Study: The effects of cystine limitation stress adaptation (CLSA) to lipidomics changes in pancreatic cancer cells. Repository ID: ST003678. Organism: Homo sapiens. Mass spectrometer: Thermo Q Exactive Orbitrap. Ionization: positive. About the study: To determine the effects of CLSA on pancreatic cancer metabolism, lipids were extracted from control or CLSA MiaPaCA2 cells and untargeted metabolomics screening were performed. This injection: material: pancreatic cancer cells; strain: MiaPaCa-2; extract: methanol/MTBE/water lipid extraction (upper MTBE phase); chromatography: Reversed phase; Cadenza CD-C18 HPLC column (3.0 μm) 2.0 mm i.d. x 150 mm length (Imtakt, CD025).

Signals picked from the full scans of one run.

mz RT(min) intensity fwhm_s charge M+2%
986.9104 30.27 8.4e5 25 1 -
849.7746 30.27 6.0e5 23 - -
824.7700 30.27 4.9e5 48 - -
266.2439 30.27 4.4e5 12 - -
446.2752 30.27 4.1e5 41 - -
403.2888 30.27 4.0e5 30 - -
450.3579 30.31 1.9e6 151 1 -
1026.9788 30.31 7.5e5 7 - -
958.8794 30.31 6.5e5 18 - -
320.2068 30.31 6.3e5 12 - -
144.1384 30.31 5.0e5 24 - -
714.6189 30.31 4.3e5 18 - -
202.1439 30.31 4.1e5 29 - -
155.1543 30.35 4.6e6 230 1 -
1089.0514 30.35 4.0e6 18 1 42
902.8172 30.35 9.5e5 40 - -
978.9390 30.35 8.8e5 19 - -
171.1574 30.35 8.2e5 18 - -
668.6342 30.35 6.2e5 14 - -
1060.0059 30.35 5.5e5 10 - -
342.3004 30.35 3.6e5 26 - -
508.3122 30.35 3.6e5 42 - -
1002.9793 30.40 1.8e6 9 1 -
1099.0340 30.40 1.2e6 12 1 -
1184.1332 30.40 5.8e5 9 - -
334.2591 30.40 4.4e5 17 - -
890.8681 30.43 2.6e6 12 1 31
194.1541 30.43 2.3e6 180 - -
1007.0105 30.43 2.0e6 9 1 -
922.9161 30.43 1.6e6 14 1 -
1087.0734 30.43 1.1e6 9 1 -
848.8214 30.43 8.8e5 10 - -
992.9934 30.43 7.4e5 17 - -
877.8558 30.43 6.4e5 17 - -
166.1591 30.43 6.2e5 60 - -
822.8067 30.48 6.0e6 14 1 -
184.2061 30.48 1.1e6 131 - -
821.7874 30.48 9.9e5 11 - -
227.2118 30.48 9.0e5 113 - -
364.2565 30.48 7.1e5 101 - -
167.1544 30.50 2.7e6 216 - -
226.2278 30.50 1.1e6 108 - -
420.3322 30.50 1.1e6 33 - -
212.2121 30.50 8.6e5 61 - -
1143.0970 30.50 8.0e5 23 1 -
425.4469 30.50 5.2e5 14 - -
190.1075 30.50 5.0e5 22 - -
328.2482 30.50 4.3e5 26 - -
1073.0194 30.54 1.9e6 16 1 -
1157.1140 30.54 1.3e6 9 1 -
182.1905 30.54 1.3e6 158 - -
1064.0383 30.54 1.3e6 22 1 -
1035.0005 30.54 8.0e5 9 - -
1033.9897 30.54 4.3e5 9 - -
274.1650 30.54 4.2e5 37 - -
992.9574 30.58 5.1e6 11 1 25
976.9635 30.58 4.9e6 10 1 23
1077.0520 30.58 4.0e6 11 1 34
1061.0577 30.58 3.6e6 10 1 -
1047.0430 30.58 1.8e6 9 1 -
241.2638 30.58 9.9e5 75 - -
422.3264 30.58 5.7e5 55 - -
223.0965 30.58 5.4e5 107 - -
433.2994 30.58 3.6e5 31 - -
193.1701 30.58 3.5e5 14 - -
492.4049 30.62 1.8e6 144 - -
961.8985 30.62 1.2e6 83 - -
920.8624 30.62 1.1e6 93 - -
383.3671 30.62 8.5e5 12 - -
820.7907 30.62 6.5e5 10 - -
893.8362 30.62 5.3e5 19 - -
948.8917 30.62 5.2e5 29 - -
228.2516 30.62 3.9e5 36 - -
258.2428 30.62 3.7e5 38 - -
878.8684 30.67 4.6e6 12 1 29
754.7440 30.67 4.3e6 10 1 -
838.8371 30.67 2.7e6 10 1 -
1047.0032 30.67 2.3e6 10 1 -
1131.0990 30.67 1.7e6 10 1 -
824.8175 30.67 1.3e6 24 1 -
154.1591 30.67 1.2e6 124 - -
1118.0869 30.67 7.4e5 12 - -
506.4209 30.67 4.8e5 66 - -
521.4400 30.67 3.6e5 25 - -
185.1651 30.67 3.5e5 15 - -
1127.0663 30.71 7.6e5 10 1 -
822.7544 30.71 6.8e5 60 - -
903.8206 30.71 5.9e5 22 - -
1211.1598 30.71 4.5e5 12 - -
200.2010 30.71 4.2e5 15 - -
255.2431 30.71 3.7e5 37 - -
848.7701 30.75 9.2e5 65 - -
1031.0113 30.75 4.9e5 10 - -
989.9295 30.75 4.7e5 20 - -
716.6337 30.75 4.4e5 22 - -
760.5846 30.75 4.0e5 65 - -
880.8306 30.75 4.0e5 22 - -
950.9475 30.79 2.4e6 12 1 -
1035.0426 30.79 1.8e6 12 1 -
199.2170 30.79 1.4e6 120 - -
185.2014 30.79 1.3e6 157 - -
1021.0282 30.79 8.0e5 15 1 -
186.2297 30.79 5.5e5 47 - -
182.1541 30.79 5.4e5 56 - -
210.2047 30.79 4.4e5 74 - -
479.3930 30.79 4.2e5 46 - -
252.2279 30.79 3.5e5 59 - -
1101.0518 30.83 1.8e6 13 1 -
834.8061 30.83 1.5e6 10 1 -
1185.1460 30.83 1.2e6 13 1 -
196.1697 30.83 8.4e5 120 - -
1171.1290 30.83 6.7e5 14 1 -
241.2275 30.83 6.2e5 89 - -
338.3418 30.83 5.7e5 63 - -
959.8825 30.83 5.0e5 27 - -
179.1543 30.83 4.0e5 54 - -
922.8746 30.83 3.6e5 25 - -
183.1493 30.83 3.5e5 29 - -
850.8371 30.87 2.0e6 10 - -
1090.0912 30.87 6.7e5 10 - -
768.7594 30.87 6.7e5 10 - -
439.4623 30.87 5.5e5 81 - -
1005.9985 30.91 7.2e5 10 - -
171.1856 30.91 6.6e5 101 - -
240.2434 30.91 6.5e5 108 - -
152.1071 30.91 6.3e5 84 - -
947.8828 30.91 6.1e5 54 - -
266.2438 30.91 6.0e5 59 - -
919.8512 30.91 4.4e5 44 - -
984.8937 30.91 4.2e5 22 - -
258.2064 30.91 4.2e5 21 - -
464.3737 30.95 2.9e6 165 1 -
303.2643 30.95 6.1e5 58 - -
1020.9866 30.95 5.5e5 8 1 -
714.6189 30.95 4.5e5 31 1 -
490.4107 30.95 3.6e5 37 - -
198.1966 30.95 3.5e5 66 - -
141.1387 30.99 1.4e6 197 - -
478.3894 30.99 1.3e6 136 - -
1159.1299 30.99 5.5e5 10 1 -
930.8473 30.99 4.9e5 48 - -
890.8164 30.99 4.5e5 31 - -
289.2487 30.99 4.1e5 37 - -
198.2217 30.99 3.6e5 71 - -
228.2323 30.99 3.4e5 23 - -
186.2128 31.04 5.3e5 11 - -
906.8938 31.04 5.3e5 9 - -
866.8686 31.08 4.3e6 9 1 -
852.8530 31.08 1.8e6 9 1 -
822.8062 31.08 1.7e6 11 1 -
824.8193 31.08 1.1e6 9 - -
838.8367 31.08 9.4e5 9 - -
317.2799 31.08 7.7e5 83 - -
378.3003 31.08 7.6e5 129 - -
165.1387 31.08 4.1e5 69 - -
152.1434 31.10 4.7e5 55 - -
150.1278 31.10 4.3e5 36 - -
875.7884 31.10 4.3e5 65 - -
157.1700 31.10 4.2e5 33 - -
472.4363 31.10 4.1e5 34 - -
223.2169 31.14 1.3e6 178 - -
206.1905 31.14 4.0e5 20 - -
169.1700 31.18 2.0e6 188 - -
240.2323 31.18 1.2e6 169 - -
1129.0805 31.18 7.0e5 9 1 -
158.1540 31.18 6.6e5 83 - -
225.2093 31.18 4.7e5 61 - -
978.9787 31.20 5.3e5 13 - -
194.1905 31.20 4.3e5 21 - -
186.3029 31.20 4.1e5 58 - -
334.2588 31.20 3.6e5 34 - -
988.9249 31.24 1.1e6 13 1 -
878.8146 31.24 1.1e6 58 - -
168.1384 31.24 1.1e6 187 - -
851.7893 31.24 9.6e5 49 - -
154.1420 31.24 8.7e5 115 - -
668.6343 31.24 8.0e5 9 - -
963.9123 31.24 7.3e5 11 - -
921.8653 31.24 7.0e5 9 - -
213.1962 31.24 5.4e5 71 - -
894.8473 31.24 4.8e5 11 - -
1063.0717 31.24 4.5e5 13 1 -
891.8184 31.24 4.3e5 11 - -
187.0965 31.24 3.8e5 22 - -
949.8958 31.24 3.5e5 53 - -
836.8220 31.28 3.7e6 9 1 -
213.2326 31.28 3.2e6 210 1 -
227.2482 31.28 1.8e6 166 - -
168.1747 31.28 1.5e6 143 - -
195.1857 31.28 1.1e6 160 - -
920.9128 31.28 9.4e5 9 - -
185.1731 31.28 9.0e5 151 - -
172.1697 31.28 8.5e5 81 - -
192.1748 31.28 7.3e5 151 - -
548.4676 31.28 6.5e5 59 - -
186.2303 31.28 6.4e5 85 - -
380.2795 31.28 4.8e5 39 - -
214.2166 31.28 4.7e5 36 - -
227.2200 31.28 4.5e5 47 - -
186.1854 31.28 3.8e5 52 - -
320.2432 31.28 3.7e5 13 - -
156.1748 31.32 1.5e6 158 1 -
493.4083 31.32 6.7e5 40 - -
436.3422 31.32 5.6e5 25 - -
345.3111 31.32 5.1e5 76 - -
140.1434 31.32 3.6e5 57 - -
239.2249 31.36 7.6e5 74 - -
1103.0644 31.36 5.4e5 8 - -
187.2185 31.36 4.5e5 93 - -
447.3471 31.36 4.3e5 31 - -
183.1857 31.40 1.4e6 188 - -
170.1904 31.40 9.6e5 145 - -
164.1435 31.47 8.1e5 145 - -
610.3792 31.47 3.6e5 10 - -
142.1591 31.50 8.6e5 110 - -
249.2537 31.50 6.3e5 82 - -
237.2325 31.50 4.6e5 16 - -
810.8066 31.53 1.6e6 12 1 -
894.8987 31.53 7.6e5 12 - -
331.2955 31.53 6.3e5 99 - -
186.1408 31.53 4.4e5 82 - -
319.1863 31.53 4.3e5 23 - -
254.2591 31.53 3.9e5 50 - -
214.1802 31.53 3.6e5 44 - -
143.1544 31.56 8.5e5 104 - -
213.2043 31.56 6.5e5 134 - -
221.2224 31.56 5.3e5 62 - -
196.2061 31.59 9.4e5 119 - -
144.1384 31.59 6.0e5 77 - -
258.2428 31.62 4.4e5 36 - -
216.9227 31.64 5.2e5 36 - -
331.1861 31.74 3.6e5 36 - -
146.1540 31.79 6.3e5 129 - -
650.4096 31.79 3.7e5 9 - -
377.2368 31.86 3.5e5 23 - -
552.3377 31.86 3.4e5 35 - -
235.2380 31.89 1.1e6 116 - -
243.9417 31.94 6.0e5 47 - -
186.3032 32.01 4.0e5 47 - -
594.3841 32.06 4.5e5 25 - -
447.9039 32.06 4.2e5 29 - -
379.9164 32.09 4.0e5 53 - -
272.2583 32.09 3.7e5 36 - -
550.3584 32.14 7.1e5 44 - -
226.9515 32.16 6.1e6 48 - -
538.3583 32.16 3.7e5 33 - -
608.8763 32.21 4.3e5 41 - -
188.1645 32.21 4.3e5 35 - -
540.8893 32.21 4.2e5 39 - -
294.9389 32.24 2.0e6 53 - -
430.9138 32.24 1.6e6 55 - -
498.9014 32.24 9.1e5 40 - -
566.8886 32.24 6.9e5 35 - -
378.9001 32.24 4.4e5 29 - -
634.8755 32.24 4.1e5 19 - -
288.2533 32.24 3.4e5 55 - -
158.9641 32.27 2.1e6 47 - -
362.9262 32.27 2.1e6 54 - -
472.9019 32.33 4.8e5 57 - -
413.1780 32.33 3.9e5 18 - -
310.9128 32.33 3.9e5 27 - -
186.2127 32.37 4.7e5 13 - -
421.2642 32.41 4.9e5 22 - -
314.2690 32.43 4.0e5 31 - -
323.1464 32.56 3.7e5 11 - -
537.3464 32.62 4.0e5 72 - -
193.1433 32.66 3.9e5 36 - -
186.2128 32.69 4.2e5 18 - -
